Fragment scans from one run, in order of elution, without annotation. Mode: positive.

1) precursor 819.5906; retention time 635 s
172.9753	7
235.0993	7
280.8180	10
310.1152	7
380.1794	10
419.0025	7
420.2078	8
501.2191	9
525.8557	9
539.9749	7
652.9813	9
670.5382	12
671.4312	10
707.4700	8
708.5023	10
744.5929	7
817.6034	34
819.5900	100

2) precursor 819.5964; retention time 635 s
107.9666	12
132.9811	8
376.2837	7
502.3898	7
577.3370	8
651.3779	6
685.4521	6
686.4540	9
688.4669	6
706.5330	6
707.4675	7
708.4382	6
717.1996	8
751.5581	6
754.0085	6
815.0639	8
817.5693	27
819.5961	100

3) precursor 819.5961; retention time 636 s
193.0460	16
198.9832	15
204.0845	17
235.1261	18
255.1232	16
261.1102	21
267.1205	17
312.1301	14
342.1468	13
523.4724	17
532.3292	14
585.5472	14
641.5073	13
709.4803	12
756.0667	13
815.6400	15
817.6163	34
819.5942	100

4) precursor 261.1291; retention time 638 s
146.0698	11
152.9699	8
159.0892	9
161.0755	12
203.1026	7
203.1472	11
205.1288	10
230.8692	13
234.9053	8
261.1288	100

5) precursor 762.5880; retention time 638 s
158.9660	10
173.1284	13
235.0907	10
243.0872	11
289.1419	10
392.2805	19
394.3164	13
449.3539	19
494.3496	17
495.3515	10
606.4885	18
650.4550	17
651.1909	12
651.4596	14
651.4819	13
701.9727	12
720.9865	11
762.5804	100

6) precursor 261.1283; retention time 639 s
109.0996	15
150.0795	10
166.0639	15
177.1173	15
183.0942	10
184.0957	8
189.0898	8
218.8909	4
246.0786	8
261.1301	100

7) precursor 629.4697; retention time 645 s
256.1056	10
309.1003	11
349.1437	10
412.3315	15
433.2520	15
436.3206	16
487.3193	18
489.3182	28
490.3208	30
519.0828	15
522.2805	18
559.4972	10
585.3734	14
588.3810	16
605.4032	12
626.4286	17
627.9436	30
629.4659	100

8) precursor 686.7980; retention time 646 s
167.0527	34
215.1583	29
221.0802	52
239.0882	49
287.0009	39
299.0247	24
341.0142	69
343.0094	42
345.0037	28
355.0688	33
357.0702	97
358.0726	25
359.0322	31
360.0320	48
429.0873	100
430.0848	68
431.0891	48
686.7953	70

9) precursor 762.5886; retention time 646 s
184.0939	8
219.1067	7
288.1175	7
306.1314	15
335.1997	8
362.1953	9
363.1609	8
408.2112	11
426.2028	10
492.3367	13
494.3454	13
531.1989	7
538.3303	20
539.3373	7
650.4644	38
651.4574	11
760.5526	8
762.5889	100

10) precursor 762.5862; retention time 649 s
260.1085	6
265.1052	5
334.2078	6
400.2041	6
418.2587	8
423.1752	6
447.3126	6
492.3246	6
538.3410	14
606.4922	11
607.4566	5
650.4716	20
651.4691	9
669.4675	6
706.1559	7
760.5294	7
761.0303	7
762.5875	100

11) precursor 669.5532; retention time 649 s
319.0442	4
352.2776	7
367.2384	3
369.3029	11
373.2798	37
374.2435	5
374.2804	13
411.3648	4
485.3381	6
489.3141	8
571.3017	5
604.4921	4
629.4596	13
630.4709	6
666.7551	4
666.9215	3
667.0968	5
669.5529	100

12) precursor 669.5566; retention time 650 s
238.0462	9
264.1253	7
352.2873	10
366.2845	5
373.2800	55
373.3308	12
374.2930	10
533.4568	5
560.4722	5
604.4615	4
622.0350	4
628.0633	5
629.5087	7
630.4652	6
641.9241	6
667.4566	5
667.5291	6
669.5554	100

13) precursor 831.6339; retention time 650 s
131.0849	14
134.1094	17
190.9102	13
195.0994	17
197.0644	13
267.0569	13
277.8992	15
299.0611	15
355.0684	26
359.0084	12
415.0373	13
568.1996	14
606.9858	15
618.8270	16
765.0749	12
772.5730	12
774.6115	17
831.6335	100

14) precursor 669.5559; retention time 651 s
106.9555	9
111.0872	11
115.0848	9
133.0981	9
179.1790	8
196.1335	10
213.9917	9
227.0869	8
352.2835	13
373.2894	21
374.2930	14
386.9738	8
397.1743	9
467.0850	8
629.4818	9
666.7759	8
667.4832	14
669.5511	100

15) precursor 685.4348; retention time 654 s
141.0603	10
250.1262	12
263.0416	12
301.2146	10
306.2809	10
317.2040	13
351.3127	20
352.3072	28
361.0199	10
361.1375	9
369.3017	17
457.1657	10
602.9700	9
616.5082	9
643.0126	9
682.6004	10
683.5969	15
685.4415	100

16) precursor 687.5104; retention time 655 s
115.0826	36
137.0684	25
175.0255	14
191.0295	12
243.9531	15
284.9198	14
310.2466	11
328.1146	10
391.3038	10
425.0633	10
430.2541	10
506.3442	9
511.1444	11
603.0030	15
608.9334	10
619.4869	16
685.2608	11
685.4370	100

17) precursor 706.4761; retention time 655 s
137.0653	14
251.1626	13
271.1119	10
322.9617	12
356.0817	12
407.2833	14
435.2477	12
541.9853	14
595.9644	16
612.3721	10
621.8289	10
637.0148	12
665.9804	14
703.4926	20
703.5551	24
704.4305	10
704.5674	12
706.4750	100

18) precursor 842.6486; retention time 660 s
226.0568	9
301.1720	7
336.1272	7
376.2436	6
477.3126	7
478.2979	7
481.7953	6
508.2680	7
521.3056	9
616.3902	6
665.3099	6
702.9629	7
722.4196	7
730.5278	8
779.5058	7
821.0522	10
840.6337	10
842.6588	100

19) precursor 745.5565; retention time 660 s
117.0672	6
146.0887	6
157.1212	5
195.0065	5
204.9854	6
343.9350	6
409.1693	5
438.9389	6
516.8839	8
521.3149	12
525.2032	5
551.4957	5
633.4337	18
634.4439	8
681.2790	8
743.5031	10
743.5809	11
745.5588	100

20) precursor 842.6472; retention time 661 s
173.0765	5
218.9155	7
235.0953	5
265.9557	5
283.1745	7
492.9046	5
511.1641	9
707.0580	6
721.5159	5
728.5037	5
729.5294	8
730.5394	7
731.5535	5
732.5408	5
775.4753	6
778.9801	5
840.6308	22
842.6469	100

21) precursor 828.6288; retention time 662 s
118.9686	10
164.0252	12
194.1271	15
222.1577	16
308.8774	11
336.2465	11
350.1614	12
378.2872	12
379.2747	14
391.2795	92
392.2850	23
566.4284	11
575.4327	20
576.4251	12
696.3724	10
697.4996	11
763.5334	12
828.6322	100

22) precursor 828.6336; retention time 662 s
191.9094	10
194.1272	24
207.1293	28
222.1591	14
281.0477	11
368.2044	21
368.9915	11
376.1883	10
378.2765	18
391.2792	89
392.2790	19
407.3103	13
459.2565	10
509.0052	10
575.4253	17
717.4773	11
825.5491	11
828.6321	100

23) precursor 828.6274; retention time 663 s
143.9547	11
194.1318	13
200.9492	13
226.9483	32
269.2360	12
378.2995	13
385.0025	11
391.2787	100
392.2873	30
418.0407	16
430.9233	11
443.2214	10
488.1481	12
575.4354	20
695.0367	11
727.9874	11
794.5648	11
828.6383	93

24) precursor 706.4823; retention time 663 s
115.9558	17
186.1241	21
289.2502	14
299.0724	27
377.3214	25
414.3322	15
554.3674	16
570.0109	17
589.4034	18
595.2461	18
607.3909	16
621.4149	19
628.9745	14
649.0416	17
664.9681	14
703.5632	26
704.5463	20
706.4845	100

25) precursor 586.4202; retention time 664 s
117.9526	8
131.0836	8
158.9607	10
195.1387	14
267.1128	6
307.1847	7
327.9503	7
450.9873	12
482.9031	12
519.2195	11
527.4743	8
583.2787	16
583.3408	10
583.3961	10
583.5260	8
584.2777	11
584.4445	7
586.4175	100

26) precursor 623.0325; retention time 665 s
115.1084	12
186.9591	24
267.9501	11
269.9400	11
290.9269	19
291.9396	11
311.9454	12
351.9525	16
393.9647	16
413.9846	25
455.9850	11
457.9656	13
475.9904	11
477.9898	27
539.9137	12
539.9998	100
558.0272	12
623.0281	98

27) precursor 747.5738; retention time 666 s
195.0093	2
304.9889	2
315.0932	2
318.9234	3
410.1969	2
521.2960	4
530.9698	2
633.4255	6
633.4571	5
634.4250	5
635.4539	5
636.4349	2
657.2663	2
682.2772	2
744.5766	2
745.4672	3
745.5597	23
747.5717	100

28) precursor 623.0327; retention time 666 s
291.9389	15
331.9529	27
353.9573	18
373.9976	21
393.9759	38
395.9675	24
413.9753	19
455.9873	34
475.9933	30
477.9844	74
479.9838	15
493.9973	16
540.0042	100
541.0020	25
558.0142	52
620.3840	21
621.4142	26
623.0294	92

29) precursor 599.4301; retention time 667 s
161.0162	18
214.9525	12
317.0446	11
349.2793	14
371.2243	11
458.7963	14
485.1823	26
493.0003	14
511.2839	12
511.3874	20
530.9877	12
537.2552	12
561.0178	16
596.6419	15
597.2806	12
597.4108	14
597.4642	17
599.4323	100

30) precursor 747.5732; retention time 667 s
124.9335	2
140.0636	2
141.0484	2
226.9413	2
411.2127	3
455.3407	2
473.9947	2
523.3267	5
581.2665	2
605.3655	2
613.5803	2
633.4376	3
635.4476	14
636.4518	6
684.6012	2
724.8096	2
745.5706	11
747.5748	100

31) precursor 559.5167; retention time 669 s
106.9648	20
113.1311	18
125.0189	6
129.9811	11
158.9430	12
214.1754	21
218.9203	7
275.1616	13
298.1277	10
382.9802	14
421.2222	13
430.9287	11
464.1216	8
523.3712	10
557.5879	9
559.5147	100

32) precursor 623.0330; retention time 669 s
115.9672	7
274.9301	8
299.1224	7
353.9532	7
371.9756	14
393.9736	15
413.9680	7
415.9659	22
456.0020	7
475.9909	18
477.9931	31
479.0028	14
540.0058	51
541.0043	11
542.0062	9
558.0186	17
621.4305	7
623.0290	100

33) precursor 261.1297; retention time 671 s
184.1049	12
186.0408	11
234.8405	4
240.8692	11
261.1320	100

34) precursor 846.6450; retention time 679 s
156.9908	12
189.0887	13
200.9540	11
243.1302	12
301.1640	12
323.0449	15
365.1923	10
432.8954	10
437.0809	12
451.1367	13
496.2670	13
564.9953	10
643.0377	12
711.5157	12
736.4885	10
843.6572	13
844.5599	11
846.6452	100

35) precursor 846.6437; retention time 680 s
129.9844	12
223.0638	11
297.0942	11
359.8727	10
361.0349	12
371.2722	13
413.2774	10
501.3192	9
521.2955	10
557.0662	14
576.0897	10
734.5162	10
735.5292	12
804.9730	11
821.5366	9
844.0483	13
845.0729	13
846.6395	100

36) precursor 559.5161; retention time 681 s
117.9570	18
239.1233	11
274.8811	14
287.0259	14
329.1499	21
338.1570	18
341.2060	17
354.9850	14
378.9470	10
392.3423	13
396.9588	15
458.2516	14
515.3192	9
540.9797	22
556.2417	11
559.5157	100

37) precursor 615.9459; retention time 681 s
134.9971	34
176.0726	26
176.9934	24
177.1586	20
267.0983	22
347.2225	29
354.3394	20
359.0133	25
369.3203	28
386.3624	19
463.2580	27
494.0031	38
511.1526	20
547.2991	24
549.1023	20
571.4786	29
613.0686	21
615.9445	100

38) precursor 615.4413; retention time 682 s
174.0092	11
333.2832	9
355.9489	9
433.0070	5
507.2259	3
549.3198	7
549.9896	12
552.2666	11
567.2422	6
571.0154	9
611.8837	6
612.7605	10
613.1922	11
613.3515	8
613.5631	10
613.8568	9
615.4421	100

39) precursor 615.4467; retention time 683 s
158.9585	12
176.0581	15
233.0786	10
286.2319	10
309.0381	8
330.9719	9
353.0351	9
363.3446	10
382.9771	8
412.9592	11
431.8924	11
487.3345	9
535.0114	10
567.4746	8
574.9161	11
595.0760	11
612.9865	9
615.4431	100

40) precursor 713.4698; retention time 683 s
117.9972	16
137.0764	19
158.9597	11
225.1181	16
279.1977	13
303.8434	16
414.2526	13
444.9925	14
511.1604	23
568.9707	11
589.0063	16
590.5323	11
641.9540	11
643.5254	19
711.3525	12
711.3934	16
711.4519	21
713.4684	100

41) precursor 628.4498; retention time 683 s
121.0990	8
135.1224	11
240.9720	12
347.0862	19
363.1999	13
369.3183	8
371.1174	9
388.0768	11
423.1178	11
424.9935	8
429.0894	10
482.9965	8
490.2371	12
524.9491	10
554.2940	9
559.5327	9
584.9814	10
628.4508	100

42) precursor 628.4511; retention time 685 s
115.0881	21
158.9602	15
226.9434	10
290.1667	9
309.0123	13
351.2998	9
354.9804	8
369.3134	20
398.9895	11
425.2762	10
440.9883	10
491.0272	8
513.9174	8
541.9799	8
542.0132	11
561.3154	10
584.9520	8
628.4468	100

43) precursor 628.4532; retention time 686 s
115.0883	23
116.0872	19
135.0262	20
148.9526	12
203.9969	20
219.0379	13
231.0570	18
255.1557	12
281.9671	18
299.0569	22
326.9643	13
372.3230	13
395.2827	11
519.9162	14
546.9925	12
559.3240	20
559.5083	12
628.4526	100

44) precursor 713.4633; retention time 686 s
158.0166	9
314.2723	9
348.9908	11
370.1036	8
419.0239	7
454.2219	7
463.2101	7
499.0215	9
512.1654	7
573.9537	11
575.0381	9
579.3838	8
642.9989	9
644.4426	8
657.0135	10
670.9918	8
711.3503	7
713.4637	100

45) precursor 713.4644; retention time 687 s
137.0647	15
243.0880	10
284.8981	9
325.0589	10
413.2812	9
415.1482	11
422.1770	10
437.1804	8
446.0377	9
456.2068	8
549.3975	8
583.5411	8
603.4709	8
608.4924	8
620.4261	8
655.0175	13
711.4813	11
713.4668	100

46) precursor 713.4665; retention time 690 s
129.9822	7
158.9623	6
215.0899	6
363.0786	7
381.0499	8
406.8159	5
461.1524	6
523.2646	6
588.5477	7
643.5239	6
647.0000	6
674.9890	8
680.7310	7
696.2848	9
711.2798	8
711.5090	9
711.5497	15
713.4688	100

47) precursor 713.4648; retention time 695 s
129.9770	4
131.9892	4
177.0490	8
203.0240	3
226.9492	3
276.9422	4
325.3132	4
386.9769	5
413.2772	5
593.5466	3
594.5305	3
627.3919	3
643.5256	3
649.0795	5
693.4876	4
711.4373	4
711.5403	4
713.4661	100

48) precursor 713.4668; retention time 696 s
120.9646	4
142.9453	3
158.9581	3
226.9614	3
321.2019	2
355.2751	2
378.1530	2
399.2929	3
404.1302	3
414.2765	3
425.1675	4
506.9789	3
553.3489	3
612.5024	2
661.3516	4
702.5992	2
710.4427	3
713.4699	100

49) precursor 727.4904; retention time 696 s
167.9924	46
291.1862	41
338.2952	45
357.1815	63
413.2428	41
413.2875	37
417.3033	44
453.1149	54
525.1561	47
541.1101	45
551.3908	44
595.9595	38
615.3677	45
685.4323	47
704.4783	41
725.1593	62
725.4868	100
725.8346	43

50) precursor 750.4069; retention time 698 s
135.0740	3
137.0903	4
158.9679	4
226.9545	4
279.1777	4
288.1511	3
470.2121	5
511.1617	3
660.2488	4
691.4885	7
705.5029	4
709.3810	100
710.3770	37
711.3745	57
712.3810	16
713.3958	4
713.4594	8
746.2045	4

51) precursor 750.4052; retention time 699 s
580.4063	2
683.5135	2
691.4807	3
693.3506	2
695.3279	2
709.3798	100
710.3828	45
711.3851	43
711.5449	3
712.3875	12

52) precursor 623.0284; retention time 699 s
245.9167	19
269.9305	21
286.9362	22
293.3082	18
311.9606	19
331.9460	42
348.9855	19
350.1511	21
358.0562	19
369.3123	16
374.0228	24
393.9560	21
415.9638	23
455.9834	27
475.9965	21
540.0067	100
540.9993	20
558.0078	56

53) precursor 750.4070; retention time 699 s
279.1759	2
453.2376	2
695.3730	3
705.5108	2
709.3779	100
710.3876	53
711.3781	51
711.4664	3
712.3724	15
713.4036	6
713.4644	3

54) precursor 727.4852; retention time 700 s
129.9838	11
148.9777	13
167.9876	11
175.1474	13
177.0578	12
261.0998	12
269.1406	15
301.1575	30
413.2675	26
453.1656	15
685.3991	12
685.4428	21
725.1878	31
725.4083	12
725.4772	37
725.5309	12
725.7190	13
727.4827	100

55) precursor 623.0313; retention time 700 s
115.0825	17
309.9449	16
333.9463	25
351.9620	22
393.9770	21
394.9638	17
413.9759	41
414.9775	18
415.9734	30
455.9872	31
476.0075	24
477.9848	48
495.9889	22
540.0090	100
558.0235	30
620.4621	17
621.3723	26
623.0369	99

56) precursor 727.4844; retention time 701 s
133.9812	8
190.1456	6
218.1085	7
219.0649	5
240.8575	5
261.1224	5
272.9825	7
279.1740	6
307.1188	6
413.2748	9
414.2608	6
637.2657	5
685.4471	12
686.4358	8
724.8199	8
725.4730	14
725.8710	7
727.4821	100

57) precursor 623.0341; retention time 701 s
246.9194	14
309.9506	12
329.9556	15
351.9552	13
353.9624	12
373.9537	12
393.9772	22
398.9666	12
455.9635	12
455.9951	13
457.9906	14
475.9884	12
477.9831	18
540.0028	58
540.9916	12
541.0229	11
558.0193	30
623.0362	100

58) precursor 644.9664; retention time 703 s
154.9836	38
164.0190	25
224.9767	18
262.9020	20
345.2093	27
351.2930	26
369.3165	22
372.9164	33
430.2667	24
438.9700	20
440.9703	26
512.1555	21
545.6874	36
559.0067	20
574.9966	21
600.9761	22
641.5587	24
644.9736	100

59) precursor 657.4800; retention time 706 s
133.0937	55
172.0337	62
204.9783	62
252.8711	63
254.8953	46
312.0328	54
320.9632	47
361.2374	52
396.8417	48
398.8323	93
481.1520	45
530.3875	64
550.2864	61
553.3856	83
590.3892	51
654.4508	48
654.5564	51
655.9086	100

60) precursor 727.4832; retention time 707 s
119.0814	2
149.1282	1
152.0325	2
158.9607	3
172.0350	2
185.0427	1
197.0801	2
302.1596	2
387.0948	1
392.3412	2
501.0446	2
525.3230	2
725.1287	1
725.1935	2
725.4809	4
725.5648	2
725.8217	2
727.4841	100

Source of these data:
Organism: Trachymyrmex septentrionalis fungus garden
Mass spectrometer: maXis
Sample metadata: extract: DCM:MeOH 2:1; material: fungus garden; method: C18 UHPLC, maXis Q-TOF ESI
Project: 20180213 NSF FGA metadata MassIVE
Accession: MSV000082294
